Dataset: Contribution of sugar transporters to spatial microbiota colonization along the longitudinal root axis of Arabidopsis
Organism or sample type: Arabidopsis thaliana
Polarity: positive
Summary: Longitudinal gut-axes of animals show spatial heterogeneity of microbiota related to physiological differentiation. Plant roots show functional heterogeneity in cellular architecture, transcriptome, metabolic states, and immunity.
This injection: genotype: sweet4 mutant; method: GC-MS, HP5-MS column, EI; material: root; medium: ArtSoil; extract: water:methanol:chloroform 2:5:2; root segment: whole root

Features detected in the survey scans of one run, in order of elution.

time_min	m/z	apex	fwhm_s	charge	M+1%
16.26	503.1	2.4e3	2	-	-
16.26	429.1	4.1e3	2	-	-
16.26	415.0	3.3e3	2	1	41
16.26	283.0	2.5e3	2	-	-
16.27	341.0	4.8e3	3	1	35
16.27	400.9	2.3e3	2	1	41
16.27	358.1	1.3e4	2	1	29
16.35	145.0	2.2e3	2	-	-
16.36	132.0	3.6e3	2	-	-
16.36	327.2	5.2e3	2	1	28
16.41	361.1	3.5e3	2	1	31
16.43	217.1	1.7e4	3	1	24
16.43	229.1	4.1e3	2	-	-
16.44	103.0	9.4e3	3	1	14
16.44	157.0	5.6e3	2	-	-
16.44	262.1	4.2e3	2	-	-
16.44	89.0	2.5e3	2	-	-
16.44	97.0	2.4e3	3	-	-
16.44	189.0	2.4e3	3	-	-
16.44	327.3	1.5e4	2	1	28
16.44	129.0	5.4e3	3	-	-
16.44	83.0	2.6e3	2	-	-
16.44	307.1	2.3e3	2	1	33
16.44	84.0	2.1e3	3	-	-
16.46	357.1	2.5e3	2	1	37
16.48	290.1	8.1e3	2	1	29
16.48	305.1	3.2e3	2	-	-
16.50	316.1	9.0e3	2	1	30
16.50	301.1	3.2e3	2	-	-
16.50	202.0	3.1e3	2	-	-
16.54	293.1	7.3e3	2	1	30
16.54	306.1	2.2e3	2	-	-
16.55	553.3	2.7e3	2	1	53
16.59	157.1	8.2e3	2	1	15
16.59	139.1	3.6e3	2	-	-
16.59	155.0	3.2e3	2	-	-
16.59	229.1	2.4e3	2	-	-
16.59	111.0	2.3e3	2	-	-
16.60	97.0	3.1e3	3	-	-
16.60	83.0	2.2e3	2	-	-
16.64	319.1	8.7e3	4	1	26
16.68	221.1	4.9e3	2	1	23
16.68	295.1	2.3e3	1	-	-
16.69	231.1	2.8e3	3	-	-
16.69	143.0	2.2e3	3	-	-
16.70	157.1	1.1e4	3	1	13
16.70	126.1	8.3e3	3	-	-
16.70	139.1	4.9e3	3	-	-
16.70	155.1	4.8e3	3	-	-
16.70	97.1	4.3e3	3	-	-
16.70	83.1	3.4e3	3	-	-
16.70	111.1	3.2e3	3	-	-
16.70	229.1	4.0e3	2	-	-
16.72	218.1	4.6e3	4	-	-
16.75	146.0	2.2e3	1	-	-
16.78	221.0	2.3e3	2	-	-
16.86	139.1	3.6e3	2	-	-
16.86	157.1	1.0e4	2	1	16
16.86	178.1	5.9e3	2	-	-
16.86	179.1	2.5e3	1	-	-
16.86	337.3	2.0e4	1	1	34
16.86	81.1	1.4e4	2	-	-
16.86	67.0	1.3e4	2	-	-
16.86	262.2	1.2e4	1	1	22
16.86	96.1	8.6e3	2	-	-
16.86	109.1	7.6e3	2	-	-
16.86	150.1	7.5e3	2	-	-
16.86	82.1	7.4e3	2	-	-
16.86	145.0	7.1e3	6	-	-
16.86	121.0	6.6e3	2	-	-
16.86	97.1	6.3e3	2	-	-
16.86	83.1	6.1e3	2	-	-
16.86	94.1	5.3e3	2	-	-
16.86	68.1	5.2e3	2	-	-
16.86	155.1	5.0e3	2	-	-
16.86	220.2	5.0e3	1	-	-
16.86	136.1	4.3e3	2	-	-
16.86	229.1	4.0e3	2	-	-
16.86	124.1	3.9e3	1	-	-
16.86	111.1	3.5e3	2	-	-
16.86	151.1	3.1e3	1	-	-
16.86	163.0	3.0e3	2	-	-
16.86	122.1	2.9e3	2	-	-
16.86	137.1	2.8e3	2	-	-
16.86	138.1	2.4e3	2	-	-
16.86	409.1	2.4e3	2	1	43
16.86	201.1	2.3e3	2	-	-
16.86	187.1	2.1e3	2	-	-
16.87	110.1	5.6e3	2	-	-
16.87	123.1	4.5e3	2	-	-
16.87	164.1	4.1e3	2	-	-
16.89	117.0	1.5e4	6	1	15
16.89	339.3	1.3e4	2	1	31
16.89	84.0	3.4e3	7	-	-
16.89	199.0	3.1e3	6	-	-
16.89	185.0	2.4e3	6	-	-
16.90	222.1	2.7e3	2	-	-
16.90	264.2	2.7e3	2	-	-
16.90	243.1	2.4e3	4	-	-
16.91	314.3	1.2e4	2	1	31
